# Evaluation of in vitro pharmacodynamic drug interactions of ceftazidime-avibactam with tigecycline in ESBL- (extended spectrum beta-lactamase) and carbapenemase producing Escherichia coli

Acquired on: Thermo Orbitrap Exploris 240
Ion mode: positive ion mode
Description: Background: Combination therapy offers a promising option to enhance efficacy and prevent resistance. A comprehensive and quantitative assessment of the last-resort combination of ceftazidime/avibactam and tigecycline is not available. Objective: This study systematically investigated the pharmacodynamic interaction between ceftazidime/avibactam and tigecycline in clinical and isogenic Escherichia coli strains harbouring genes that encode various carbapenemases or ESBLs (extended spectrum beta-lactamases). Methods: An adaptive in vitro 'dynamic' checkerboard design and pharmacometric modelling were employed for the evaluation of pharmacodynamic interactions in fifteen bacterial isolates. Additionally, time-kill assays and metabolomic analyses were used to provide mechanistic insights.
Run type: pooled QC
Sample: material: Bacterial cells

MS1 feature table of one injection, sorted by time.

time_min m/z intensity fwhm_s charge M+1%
5.90 133.032 3.0e6 5 - -
5.90 141.066 2.1e6 7 - -
5.90 215.150 1.3e6 9 - -
5.90 215.055 6.9e5 10 - -
5.90 403.255 6.6e5 9 - -
5.90 215.114 5.3e5 9 - -
5.91 374.228 4.3e6 7 1 21
5.91 288.191 1.4e6 9 - -
5.91 348.203 1.1e6 7 - -
5.91 603.370 1.0e6 7 1 39
5.91 500.223 7.9e5 7 1 27
5.91 512.271 6.2e5 5 - -
5.93 500.307 2.9e6 7 1 29
5.93 502.323 1.9e6 6 1 21
5.93 566.317 1.7e6 6 1 27
5.93 136.076 1.1e6 5 - -
5.93 182.081 1.1e6 11 - -
5.93 611.375 1.1e6 10 1 40
5.93 352.186 8.7e5 7 - -
5.93 273.155 7.5e5 17 - -
5.95 104.053 3.5e6 4 - -
5.95 76.076 2.4e6 8 - -
5.95 302.150 1.7e6 6 - -
5.95 574.344 1.6e6 10 - -
5.95 156.072 1.3e6 4 - -
5.95 559.344 1.0e6 6 - -
5.95 630.316 1.0e6 7 1 52
5.95 617.386 8.5e5 8 1 38
5.95 312.132 6.2e5 6 - -
5.96 488.307 3.8e6 6 1 24
5.96 495.281 2.9e6 5 1 28
5.96 429.270 1.9e6 11 1 25
5.96 144.102 9.2e5 6 - -
5.96 129.102 7.5e5 15 - -
5.96 370.174 6.1e5 16 - -
5.96 497.260 5.9e5 6 - -
5.98 274.176 3.0e6 6 1 12
5.98 397.244 2.2e6 15 1 22
5.98 215.133 2.1e6 6 - -
5.98 61.010 7.7e5 5 - -
5.98 217.097 7.1e5 6 - -
5.98 427.255 5.5e5 12 - -
5.99 471.281 4.8e6 21 - -
5.99 357.213 4.5e6 7 1 17
5.99 681.384 8.4e5 6 1 42
5.99 344.145 8.0e5 8 - -
5.99 213.160 7.7e5 7 - -
5.99 114.091 5.8e5 8 - -
6.01 131.118 3.4e6 8 1 9
6.01 247.117 2.0e6 6 - -
6.01 603.316 9.0e5 6 1 27
6.01 247.165 6.1e5 8 - -
6.02 578.321 2.6e6 6 1 32
6.02 543.313 1.4e6 9 1 27
6.02 248.110 1.3e6 7 - -
6.02 643.347 9.8e5 7 1 33
6.02 152.062 8.5e5 8 - -
6.02 74.060 6.9e5 19 - -
6.02 706.379 6.1e5 6 - -
6.04 201.123 6.1e6 7 1 11
6.04 699.340 5.9e6 6 1 32
6.04 173.128 4.8e6 8 1 10
6.04 721.322 2.2e6 6 1 35
6.04 471.292 2.1e6 6 1 19
6.04 248.107 1.5e6 6 - -
6.04 355.161 8.2e5 7 - -
6.04 606.316 7.4e5 6 - -
6.04 61.778 6.4e5 6 - -
6.04 66.253 6.1e5 6 - -
6.04 493.215 5.6e5 6 - -
6.05 372.156 5.1e6 10 1 18
6.05 358.161 1.6e6 10 1 16
6.05 150.054 1.4e6 6 - -
6.05 737.296 9.0e5 6 1 33
6.05 376.153 8.3e5 8 - -
6.05 150.084 5.8e5 15 - -
6.07 655.314 2.8e6 6 1 32
6.07 72.081 1.8e6 25 - -
6.07 472.284 1.4e6 20 1 15
6.07 693.270 5.7e5 5 - -
6.07 150.083 5.4e5 9 - -
6.08 520.279 5.5e6 11 1 25
6.08 511.287 2.8e6 10 1 26
6.08 532.279 2.7e6 7 1 20
6.08 575.321 1.7e6 8 1 25
6.08 677.296 1.7e6 5 1 28
6.08 611.288 1.1e6 5 - -
6.08 157.097 1.0e6 13 - -
6.08 87.026 9.7e5 13 - -
6.08 628.300 8.3e5 7 1 41
6.08 109.063 6.6e5 12 - -
6.08 401.185 5.6e5 7 - -
6.08 624.305 5.5e5 6 - -
6.08 445.265 5.5e5 6 - -
6.10 378.202 3.5e6 8 1 23
6.10 344.104 3.5e6 6 1 20
6.10 328.130 2.4e6 6 - -
6.10 138.055 1.6e6 9 - -
6.10 138.048 1.5e6 10 - -
6.10 531.295 1.1e6 6 1 22
